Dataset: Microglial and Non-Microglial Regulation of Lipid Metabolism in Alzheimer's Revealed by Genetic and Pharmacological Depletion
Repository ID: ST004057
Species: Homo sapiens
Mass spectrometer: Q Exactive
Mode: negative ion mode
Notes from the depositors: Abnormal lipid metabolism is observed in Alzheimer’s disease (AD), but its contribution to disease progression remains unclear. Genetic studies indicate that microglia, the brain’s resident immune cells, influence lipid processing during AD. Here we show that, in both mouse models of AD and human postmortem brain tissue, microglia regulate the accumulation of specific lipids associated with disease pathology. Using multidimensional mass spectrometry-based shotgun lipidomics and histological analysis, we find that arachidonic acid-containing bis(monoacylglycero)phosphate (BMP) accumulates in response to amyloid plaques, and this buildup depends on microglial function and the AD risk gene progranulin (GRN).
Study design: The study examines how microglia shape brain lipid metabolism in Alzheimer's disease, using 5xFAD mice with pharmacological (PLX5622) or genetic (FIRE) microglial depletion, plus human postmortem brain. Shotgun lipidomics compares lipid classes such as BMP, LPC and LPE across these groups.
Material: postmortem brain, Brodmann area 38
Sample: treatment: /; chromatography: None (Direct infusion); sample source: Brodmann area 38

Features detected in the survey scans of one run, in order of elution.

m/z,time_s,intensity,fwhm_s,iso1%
843.510,41,1.3e5,10,-
880.601,41,1.1e5,21,-
841.493,41,1.1e5,8,-
850.514,41,1.1e5,3,51
847.637,41,1.1e5,12,-
854.490,41,1.1e5,8,-
592.358,41,1.0e5,9,-
821.546,41,7.7e4,8,-
573.306,41,7.4e4,5,-
716.516,41,7.2e4,4,-
746.527,41,6.9e4,3,-
729.010,41,6.9e4,6,-
665.506,41,6.5e4,6,-
699.489,41,6.0e4,6,-
699.472,41,1.6e5,8,-
722.966,41,1.4e5,4,-
594.875,41,1.3e5,7,-
915.579,41,1.2e5,5,-
901.536,41,1.2e5,9,-
894.539,41,8.9e4,5,-
898.645,41,8.2e4,6,-
604.358,41,7.7e4,4,-
709.364,41,7.6e4,13,-
772.507,41,7.4e4,3,-
731.989,41,7.4e4,4,-
870.468,41,7.0e4,6,-
766.564,41,6.7e4,13,-
814.588,42,9.7e4,7,-
625.939,42,7.9e4,10,-
848.630,42,7.8e4,8,-
581.366,43,1.2e5,7,-
742.933,43,9.5e4,5,-
782.491,43,1.5e5,6,-
772.517,43,1.4e5,4,-
804.560,43,1.3e5,9,-
747.489,43,1.3e5,7,-
688.476,43,1.2e5,11,-
872.630,43,1.1e5,2,-
665.434,43,9.7e4,11,-
746.502,43,9.7e4,10,-
871.617,43,9.2e4,10,-
915.489,43,9.1e4,6,-
752.553,43,9.0e4,5,-
737.437,43,8.9e4,10,-
602.314,43,8.3e4,4,-
871.562,43,7.9e4,14,-
701.989,43,6.2e4,5,-
863.603,44,1.5e5,7,-
906.650,44,8.3e4,6,-
714.465,44,3.5e4,5,-
816.525,44,1.4e5,6,-
931.629,44,1.1e5,16,-
651.401,44,8.2e4,14,-
908.917,44,6.2e4,5,-
844.599,45,1.6e5,9,49
618.875,45,1.4e5,5,-
585.483,45,1.1e5,6,-
741.010,45,1.1e5,6,-
700.981,45,1.1e5,4,-
715.500,45,1.1e5,7,-
586.309,45,1.0e5,10,-
804.530,45,9.2e4,6,-
775.929,45,8.5e4,5,-
567.530,45,7.6e4,3,-
607.355,45,6.4e4,6,-
588.502,45,5.8e4,4,-
678.903,45,5.7e4,3,-
719.481,45,5.2e4,9,-
745.514,45,4.0e4,5,-
970.931,46,3.9e4,7,-
558.309,46,3.2e4,4,-
788.575,47,1.4e5,3,-
825.925,47,7.0e4,3,-
709.364,47,5.8e4,3,-
677.445,47,4.5e4,5,-
723.450,47,9.2e4,4,-
630.534,47,8.0e4,5,-
926.924,47,7.2e4,10,-
608.280,49,4.6e4,3,-
775.928,50,6.3e4,3,-
593.231,50,6.0e4,5,-
743.481,50,5.9e4,5,-
756.511,50,1.5e5,5,-
760.534,50,1.5e5,3,-
592.943,50,1.5e5,7,-
869.546,50,1.4e5,6,-
773.988,50,1.4e5,8,89
802.509,50,1.3e5,3,-
876.579,50,1.3e5,9,-
681.467,50,1.2e5,6,-
896.556,50,1.1e5,4,-
899.556,50,1.0e5,5,-
581.366,50,9.9e4,10,-
879.492,50,9.3e4,3,-
696.600,50,9.0e4,2,-
958.784,50,9.0e4,3,-
607.883,50,8.8e4,9,-
752.551,50,8.2e4,20,-
902.541,50,8.1e4,3,-
592.860,50,7.7e4,4,-
862.626,50,6.6e4,3,-
743.535,50,5.9e4,3,-
608.470,50,5.9e4,3,-
772.981,50,5.6e4,7,-
820.845,51,1.7e5,3,-
764.003,51,1.5e5,3,-
867.511,51,1.5e5,3,-
903.597,51,1.5e5,6,-
692.936,51,1.4e5,9,-
761.545,51,1.3e5,4,-
605.867,51,1.3e5,2,-
609.944,51,1.3e5,7,-
734.465,51,1.3e5,3,-
618.875,51,1.3e5,6,67
845.602,51,1.2e5,9,-
898.645,51,1.1e5,3,-
909.632,51,1.0e5,6,-
892.923,51,9.0e4,4,-
716.516,51,8.7e4,7,-
799.529,51,7.8e4,18,-
887.839,51,6.8e4,11,-
888.660,51,1.1e5,5,-
765.519,51,9.7e4,7,-
659.941,52,9.5e4,7,-
845.527,52,7.9e4,5,-
880.601,52,1.4e5,9,-
797.542,52,1.1e5,8,-
905.510,52,8.8e4,6,-
726.365,52,8.4e4,10,-
682.440,52,7.2e4,5,-
820.557,52,6.6e4,4,-
817.528,52,5.7e4,4,-
890.575,52,5.6e4,7,-
718.479,52,4.9e4,4,-
863.604,53,1.6e5,6,-
860.586,53,1.6e5,9,-
843.510,53,1.4e5,6,-
559.467,53,1.3e5,4,-
863.649,53,1.3e5,5,-
915.580,53,1.3e5,5,-
804.559,53,1.3e5,9,-
582.278,53,1.2e5,11,-
872.530,53,1.2e5,3,-
665.434,53,1.1e5,10,-
573.306,53,1.0e5,3,-
834.783,53,9.2e4,5,-
578.296,53,7.7e4,5,-
783.495,53,7.6e4,6,-
788.773,53,7.4e4,8,-
731.989,53,7.3e4,6,-
788.300,53,7.2e4,9,-
630.535,53,7.0e4,8,-
897.539,53,7.0e4,3,-
925.917,53,6.7e4,4,-
678.618,53,6.6e4,3,-
774.996,53,6.4e4,5,-
626.522,53,6.4e4,8,-
776.491,53,6.1e4,8,-
948.473,53,5.7e4,6,-
605.366,54,1.7e5,7,-
727.541,54,1.7e5,5,-
762.514,54,1.5e5,3,-
699.973,54,1.4e5,7,-
698.464,54,1.3e5,7,112
823.561,54,1.3e5,4,-
798.557,54,1.2e5,11,-
617.867,54,1.1e5,4,-
753.010,54,1.1e5,6,-
759.495,54,1.0e5,7,-
826.509,54,1.0e5,9,-
701.487,54,1.0e5,7,-
792.929,54,9.4e4,6,-
858.651,54,9.3e4,6,-
604.358,54,8.6e4,8,-
894.539,54,8.1e4,6,-
686.880,54,7.1e4,3,-
603.266,54,4.9e4,4,-
820.541,54,1.1e5,10,-
721.514,54,8.1e4,3,-
842.926,55,8.9e4,5,-
921.842,56,5.4e4,8,-
720.496,56,4.6e4,4,-
875.604,57,1.7e5,9,-
793.495,57,1.5e5,3,-
907.525,57,1.4e5,3,-
848.630,57,8.8e4,8,-
729.009,57,8.6e4,5,-
792.381,57,7.4e4,5,-
840.598,57,7.4e4,10,-
866.497,57,6.1e4,5,-
685.584,57,5.8e4,8,-
682.440,58,9.3e4,3,-
829.572,58,8.8e4,11,-
596.385,58,8.2e4,5,-
665.512,58,5.1e4,5,-
643.548,58,3.5e4,3,-
737.437,59,7.1e4,12,-
551.184,60,7.8e4,5,-
950.529,60,6.5e4,5,-
626.945,60,5.1e4,6,-
